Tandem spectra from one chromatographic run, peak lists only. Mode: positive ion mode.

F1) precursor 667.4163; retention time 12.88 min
[73.066, 104],[115.076, 999],[116.079, 68],[319.243, 57],[337.253, 167],[338.256, 56],[355.264, 90],[394.275, 44],[412.285, 54],[526.354, 73]

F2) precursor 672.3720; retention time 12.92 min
[89.060, 32],[115.076, 36],[134.097, 91],[452.278, 39],[470.288, 354],[471.291, 102],[494.326, 37],[584.356, 999],[585.360, 374],[586.370, 53]

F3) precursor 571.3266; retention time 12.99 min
[129.055, 98],[245.154, 86],[247.170, 93],[319.243, 63],[337.253, 64],[355.263, 999],[356.267, 395],[357.271, 65],[413.265, 104],[485.324, 155]

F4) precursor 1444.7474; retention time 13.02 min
[119.073, 52],[134.097, 999],[135.100, 92],[216.139, 87],[234.149, 30],[244.133, 91],[262.144, 161],[395.233, 106],[396.236, 32],[423.227, 31]

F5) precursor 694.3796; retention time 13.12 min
[129.055, 49],[135.081, 54],[143.070, 48],[227.084, 60],[245.154, 76],[319.242, 96],[337.253, 191],[338.258, 53],[355.263, 999],[356.267, 240]

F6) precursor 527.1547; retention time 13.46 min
[100.113, 44],[115.076, 75],[173.096, 36],[321.258, 38],[339.268, 82],[393.061, 238],[394.064, 62],[421.056, 999],[422.059, 272],[431.316, 91]

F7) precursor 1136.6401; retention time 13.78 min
[384.178, 29],[395.257, 29],[454.294, 25],[526.351, 999],[527.354, 319],[528.356, 26],[545.262, 257],[546.266, 86],[614.372, 20],[615.355, 37]

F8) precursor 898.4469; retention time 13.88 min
[134.097, 53],[135.082, 43],[402.190, 172],[403.193, 42],[619.298, 66],[637.309, 47],[798.390, 154],[799.391, 67],[809.421, 51],[898.446, 999]

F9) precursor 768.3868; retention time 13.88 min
[135.081, 999],[136.084, 88],[173.096, 161],[209.117, 280],[227.083, 683],[228.087, 102],[229.080, 160],[325.180, 176],[341.305, 97],[511.224, 128]

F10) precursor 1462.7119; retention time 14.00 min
[118.065, 22],[119.073, 56],[134.097, 999],[135.100, 62],[143.086, 24],[216.139, 95],[234.149, 31],[244.134, 86],[262.144, 125],[395.233, 103]

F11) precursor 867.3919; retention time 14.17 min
[115.039, 32],[135.081, 160],[173.097, 37],[184.074, 130],[227.084, 86],[405.057, 30],[779.377, 999],[780.379, 520],[781.380, 114],[867.395, 768]

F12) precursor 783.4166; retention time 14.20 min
[71.087, 68],[134.097, 748],[216.139, 131],[234.149, 161],[244.134, 999],[245.137, 166],[262.144, 428],[362.196, 441],[363.198, 107],[417.239, 102]

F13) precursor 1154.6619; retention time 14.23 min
[114.092, 13],[134.097, 999],[135.100, 75],[208.134, 22],[234.149, 318],[235.152, 41],[262.144, 662],[263.147, 93],[362.196, 17],[469.270, 27]

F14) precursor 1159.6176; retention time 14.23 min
[134.097, 21],[312.157, 23],[330.168, 39],[491.251, 112],[492.255, 28],[591.304, 999],[592.307, 344],[593.311, 32]

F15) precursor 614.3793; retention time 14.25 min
[87.045, 43],[121.065, 32],[134.097, 999],[135.100, 101],[234.149, 211],[235.152, 36],[262.144, 285],[263.147, 47],[526.353, 26],[527.336, 35]

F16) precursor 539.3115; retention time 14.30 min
[71.087, 39],[89.061, 38],[134.097, 999],[135.100, 92],[204.139, 373],[205.142, 57],[232.133, 190],[282.279, 64],[355.262, 46],[397.272, 86]

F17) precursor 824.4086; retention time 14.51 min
[81.071, 49],[95.086, 55],[402.189, 198],[563.273, 185],[564.278, 68],[663.325, 999],[664.328, 414],[665.328, 48],[683.597, 81],[684.599, 43]

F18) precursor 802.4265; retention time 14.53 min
[134.097, 999],[135.100, 93],[184.074, 25],[227.084, 27],[234.149, 171],[235.152, 28],[244.133, 114],[262.144, 272],[263.147, 48],[362.197, 69]

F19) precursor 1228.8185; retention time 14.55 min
[146.118, 285],[209.133, 50],[227.143, 50],[228.161, 55],[319.242, 184],[337.253, 579],[338.256, 118],[482.363, 999],[483.367, 335],[570.378, 46]

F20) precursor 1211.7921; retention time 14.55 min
[146.118, 625],[209.133, 148],[213.163, 105],[227.143, 163],[228.161, 127],[319.242, 435],[337.253, 999],[338.257, 208],[482.363, 959],[483.367, 286]

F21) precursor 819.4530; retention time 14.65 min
[134.097, 999],[135.100, 91],[184.074, 44],[234.149, 233],[235.152, 39],[244.133, 130],[262.144, 474],[263.147, 77],[362.196, 115],[363.199, 21]

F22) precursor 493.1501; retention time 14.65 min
[71.087, 55],[89.061, 52],[100.113, 47],[105.071, 35],[135.081, 35],[377.066, 516],[378.069, 118],[405.061, 999],[406.064, 240],[407.065, 34]

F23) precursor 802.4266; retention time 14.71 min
[134.097, 999],[135.081, 41],[135.100, 95],[184.074, 59],[227.083, 56],[234.149, 179],[244.133, 118],[262.144, 289],[263.147, 39],[362.196, 64]

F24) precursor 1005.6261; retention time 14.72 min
[80.949, 31],[132.988, 44],[395.255, 19],[397.271, 208],[398.275, 60],[413.266, 999],[414.270, 251],[431.277, 56],[485.286, 28],[543.328, 41]

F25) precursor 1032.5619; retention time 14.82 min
[107.967, 97],[132.988, 177],[397.272, 999],[398.275, 234],[419.254, 37],[482.325, 24],[485.288, 295],[486.291, 86],[507.271, 24],[570.265, 25]

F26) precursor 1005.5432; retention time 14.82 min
[80.949, 342],[132.988, 999],[397.272, 658],[398.275, 149],[413.266, 941],[414.270, 236],[419.254, 223],[485.287, 178],[507.270, 212],[543.246, 119]

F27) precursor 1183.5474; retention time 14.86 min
[397.271, 999],[398.275, 300],[399.278, 39],[485.287, 64],[683.273, 43],[684.277, 27],[719.249, 90],[720.253, 61],[721.249, 134],[722.251, 51]

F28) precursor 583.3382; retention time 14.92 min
[89.061, 35],[119.086, 47],[134.097, 999],[135.100, 90],[234.149, 130],[262.144, 115],[355.263, 31],[449.136, 33],[454.293, 118],[455.296, 24]

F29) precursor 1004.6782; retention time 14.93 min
[132.988, 10],[397.271, 100],[398.275, 26],[413.267, 41],[485.288, 10],[542.382, 999],[543.385, 321],[544.389, 34]

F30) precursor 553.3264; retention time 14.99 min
[89.061, 42],[90.092, 36],[134.097, 999],[135.100, 90],[218.154, 206],[219.158, 29],[246.149, 176],[247.152, 29],[379.261, 30],[467.315, 33]

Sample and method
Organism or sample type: Fusarium fujikuroi
Mass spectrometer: Q Exactive
Run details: treatment: conditioned medium of R. solanacearum GMI1000 (ralsolamycin producer); medium: high-nitrogen ICI medium (60 mM NH4NO3); material: culture extract
Study: Fusarium
Accession: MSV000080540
